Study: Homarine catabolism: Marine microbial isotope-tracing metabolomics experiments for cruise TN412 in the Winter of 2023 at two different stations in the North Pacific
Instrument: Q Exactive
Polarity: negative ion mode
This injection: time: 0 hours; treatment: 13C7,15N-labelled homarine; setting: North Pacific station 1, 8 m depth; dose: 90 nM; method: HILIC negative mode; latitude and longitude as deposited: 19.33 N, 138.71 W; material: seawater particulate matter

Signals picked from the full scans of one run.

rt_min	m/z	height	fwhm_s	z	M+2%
3.90	158.046	9.5e4	6	-	-
3.90	210.078	8.7e4	5	-	-
3.90	243.100	7.9e4	11	-	-
3.90	149.082	7.7e4	17	-	-
3.90	227.105	7.4e4	13	-	-
3.90	115.029	7.0e4	8	-	-
3.90	211.073	6.9e4	13	-	-
3.90	150.030	6.8e4	63	-	-
3.90	196.062	6.6e4	28	-	-
3.90	143.035	6.6e4	6	-	-
3.90	117.019	6.3e4	17	-	-
3.90	178.061	6.0e4	11	-	-
3.90	147.030	6.0e4	11	-	-
3.90	201.089	6.0e4	10	-	-
3.90	119.035	5.9e4	12	-	-
3.90	137.071	5.4e4	12	-	-
3.90	229.085	5.4e4	16	-	-
3.90	96.044	4.8e4	12	-	-
3.90	110.024	4.5e4	23	-	-
3.92	175.062	2.4e5	5	-	-
3.92	189.078	1.9e5	13	-	-
3.92	161.082	1.4e5	5	-	-
3.92	146.054	7.2e4	13	-	-
3.92	184.007	5.8e4	40	-	-
3.92	121.059	5.4e4	19	-	-
3.92	193.073	5.4e4	7	-	-
3.92	237.089	4.8e4	10	-	-
3.95	206.046	9.6e4	11	-	-
3.99	242.105	5.0e4	11	-	-
4.01	186.078	3.5e5	6	-	-
4.01	185.083	1.5e5	5	-	-
4.01	184.062	1.2e5	5	-	-
4.01	156.056	1.1e5	6	-	-
4.01	225.089	1.1e5	16	-	-
4.01	174.067	1.0e5	27	-	-
4.01	137.054	4.8e4	24	-	-
4.01	172.070	4.6e4	21	-	-
4.01	134.054	4.6e4	12	-	-
4.02	199.170	6.3e4	25	-	-
4.04	61.003	2.2e5	5	-	-
4.04	114.935	6.1e4	37	-	-
4.05	214.081	1.6e5	16	-	-
4.09	136.990	6.3e4	17	-	-
4.10	146.024	4.5e4	10	-	-
4.15	93.045	9.0e4	15	-	-
4.15	191.057	5.3e4	20	-	-
4.16	80.964	4.3e5	221	-	-
4.16	199.074	5.7e4	13	-	-
4.16	131.043	5.6e4	17	-	-
4.16	169.051	4.9e4	6	-	-
4.16	178.062	4.6e4	7	-	-
4.16	155.036	4.4e4	6	-	-
4.18	117.045	5.4e4	22	-	-
4.19	61.027	6.7e4	32	-	-
4.19	249.098	5.5e4	67	-	-
4.19	215.009	4.8e4	28	-	-
4.21	165.077	1.2e5	16	-	-
4.21	143.035	4.6e4	19	-	-
4.22	135.030	6.3e4	17	-	-
4.22	157.011	4.6e4	17	-	-
4.24	137.035	2.0e5	31	-	-
4.25	125.071	6.3e4	31	-	-
4.25	238.128	5.3e4	18	-	-
4.28	89.023	4.6e4	63	-	-
4.28	311.169	4.6e4	21	-	-
4.30	133.059	8.0e4	16	-	-
4.36	473.283	6.2e4	102	-	-
4.36	272.019	5.6e4	149	-	-
4.41	239.140	5.8e4	140	-	-
4.42	214.080	1.8e5	47	-	-
4.42	212.017	6.1e4	131	-	-
4.44	230.105	4.9e4	5	-	-
4.47	293.176	6.1e4	236	-	-
4.47	147.030	4.9e4	22	-	-
4.51	61.017	1.7e5	6	-	-
4.51	170.996	6.2e4	28	-	-
4.54	283.264	4.1e5	409	-	-
4.54	183.067	1.0e5	5	-	-
4.54	87.008	5.1e4	12	-	-
4.54	212.133	4.8e4	18	-	-
4.56	110.975	1.4e5	12	-	-
4.56	146.024	4.5e4	27	-	-
4.58	160.051	1.1e5	16	-	-
4.58	109.051	8.0e4	6	-	-
4.58	137.071	7.2e4	5	-	-
4.58	154.087	6.3e4	186	-	-
4.58	169.051	6.2e4	32	-	-
4.58	123.019	5.8e4	28	-	-
4.58	72.992	5.5e4	16	-	-
4.58	199.073	5.4e4	6	-	-
4.58	149.082	5.1e4	13	-	-
4.58	193.073	4.9e4	9	-	-
4.58	112.039	4.8e4	7	-	-
4.59	151.039	5.7e4	50	-	-
4.64	82.953	2.9e5	5	-	-
4.68	82.953	4.1e5	7	-	-
4.68	114.935	6.6e4	31	-	-
4.70	107.043	4.9e5	26	-	-
4.70	61.027	6.8e4	31	-	-
4.70	139.050	6.3e4	49	-	-
